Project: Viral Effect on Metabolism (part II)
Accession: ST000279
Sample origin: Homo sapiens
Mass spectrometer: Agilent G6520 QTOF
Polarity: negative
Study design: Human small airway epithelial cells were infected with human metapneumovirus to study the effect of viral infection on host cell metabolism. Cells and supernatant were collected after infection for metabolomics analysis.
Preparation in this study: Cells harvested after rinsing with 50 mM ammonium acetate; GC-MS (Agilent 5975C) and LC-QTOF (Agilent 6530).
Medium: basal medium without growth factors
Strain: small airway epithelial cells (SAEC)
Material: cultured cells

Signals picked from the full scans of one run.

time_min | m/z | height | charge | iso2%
26.24 | 292.891 | 9.5e3 | - | -
26.26 | 310.901 | 4.8e3 | - | -
26.42 | 208.934 | 3.9e3 | - | -
26.44 | 286.911 | 4.5e3 | - | -
26.46 | 232.924 | 2.2e4 | - | -
26.51 | 1176.235 | 7.1e3 | 1 | -
26.52 | 1040.039 | 7.9e3 | 1 | -
26.54 | 141.017 | 8.5e3 | 1 | -
26.61 | 155.947 | 5.6e3 | - | -
26.64 | 172.958 | 7.5e4 | - | -
26.64 | 154.947 | 5.3e4 | - | -
26.64 | 174.956 | 6.6e3 | 1 | -
26.66 | 136.937 | 1.4e4 | - | -
26.69 | 173.957 | 8.3e3 | - | -
26.71 | 156.947 | 4.9e3 | - | -
26.76 | 416.269 | 4.8e3 | - | -
26.77 | 390.253 | 6.4e3 | - | -
26.79 | 275.220 | 1.5e4 | - | -
26.79 | 435.285 | 4.9e3 | - | -
26.81 | 433.295 | 2.9e4 | 1 | -
26.81 | 280.983 | 5.6e3 | - | -
26.82 | 609.350 | 3.8e3 | - | -
26.84 | 407.280 | 1.9e4 | 1 | -
26.84 | 581.368 | 8.7e3 | 1 | -
26.84 | 476.335 | 4.6e3 | - | -
26.86 | 253.021 | 7.0e3 | - | -
26.86 | 330.984 | 7.0e3 | - | -
26.86 | 235.182 | 6.1e3 | - | -
26.87 | 447.274 | 4.4e3 | - | -
26.87 | 394.975 | 4.1e3 | - | -
26.89 | 380.976 | 4.2e3 | - | -
26.89 | 607.383 | 4.1e3 | - | -
26.89 | 459.310 | 3.8e3 | - | -
26.92 | 449.290 | 5.1e3 | - | -
26.96 | 281.249 | 7.0e3 | 1 | -
26.99 | 265.148 | 1.9e4 | 1 | 6
27.02 | 248.973 | 5.6e4 | 1 | -
27.59 | 325.019 | 4.2e3 | - | -
27.79 | 249.025 | 5.0e3 | - | -
28.21 | 249.027 | 4.6e3 | - | -
28.52 | 249.027 | 5.2e3 | 1 | -
29.26 | 983.994 | 9.5e3 | 1 | -
29.26 | 1176.234 | 9.0e3 | 1 | 8
29.26 | 940.000 | 3.8e3 | - | -
29.29 | 249.026 | 5.3e3 | - | -
29.66 | 249.023 | 5.3e3 | - | -
29.72 | 249.026 | 5.5e3 | - | -
30.52 | 982.993 | 4.0e4 | 1 | 4
30.52 | 1033.988 | 1.7e4 | 1 | -
30.52 | 1040.039 | 8.6e3 | - | -
30.54 | 1176.236 | 7.9e3 | 1 | 7
30.97 | 249.025 | 5.8e3 | - | -
32.42 | 249.026 | 5.6e3 | - | -
32.77 | 249.026 | 5.8e3 | - | -
32.82 | 1033.987 | 2.0e4 | 1 | -
32.82 | 1040.039 | 1.3e4 | 1 | 6
32.82 | 1176.236 | 9.5e3 | 1 | 11
32.84 | 940.001 | 3.8e3 | 1 | -
